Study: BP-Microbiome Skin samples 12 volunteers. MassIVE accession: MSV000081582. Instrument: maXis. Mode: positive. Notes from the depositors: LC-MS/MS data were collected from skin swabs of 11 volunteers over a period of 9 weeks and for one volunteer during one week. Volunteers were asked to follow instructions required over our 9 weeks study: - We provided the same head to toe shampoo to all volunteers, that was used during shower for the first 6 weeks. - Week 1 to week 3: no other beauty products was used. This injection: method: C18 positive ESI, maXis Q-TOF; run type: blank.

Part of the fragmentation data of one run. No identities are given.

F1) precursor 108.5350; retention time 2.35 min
# top (> 60 %)
97.512 98.512
# high (25–60 %)
90.952 96.008 100.373 104.035

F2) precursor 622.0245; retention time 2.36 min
# top (> 60 %)
622.032
# high (25–60 %)
267.952 342.850 415.973 474.188 499.766 523.001 558.006 578.965
# mid (5–25 %)
352.898 429.881 515.965 534.824 594.916

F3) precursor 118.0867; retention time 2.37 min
# top (> 60 %)
118.085
# mid (5–25 %)
103.460

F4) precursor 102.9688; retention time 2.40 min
# top (> 60 %)
88.022

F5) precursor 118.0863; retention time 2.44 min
# top (> 60 %)
118.087
# mid (5–25 %)
116.968 117.981 118.110

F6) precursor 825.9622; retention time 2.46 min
# top (> 60 %)
825.974
# high (25–60 %)
284.878 448.907 469.903 560.771 581.920 601.928 630.813 715.216 729.943 795.330 807.276
# mid (5–25 %)
244.916 263.903 460.987 602.816 696.976 822.023

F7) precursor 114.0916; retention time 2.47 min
# top (> 60 %)
114.088
# high (25–60 %)
113.904 114.093 114.100

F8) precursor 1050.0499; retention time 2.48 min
# top (> 60 %)
114.105 129.052 147.065
# high (25–60 %)
126.046 130.054 132.116 342.887 576.919 644.684 646.861 765.013 795.105 932.522
# mid (5–25 %)
129.959 154.098 462.811 798.787 944.960

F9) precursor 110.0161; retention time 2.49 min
# top (> 60 %)
87.004 92.984 96.010 108.020
# high (25–60 %)
92.921 99.015
# mid (5–25 %)
98.857

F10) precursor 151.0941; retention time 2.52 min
# top (> 60 %)
89.066 104.010 113.965 117.066
# high (25–60 %)
149.129

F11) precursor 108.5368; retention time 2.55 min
# top (> 60 %)
98.512
# high (25–60 %)
87.001 96.008 97.507

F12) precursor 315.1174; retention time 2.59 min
# top (> 60 %)
149.059
# high (25–60 %)
82.027 189.049
# mid (5–25 %)
248.877 281.690
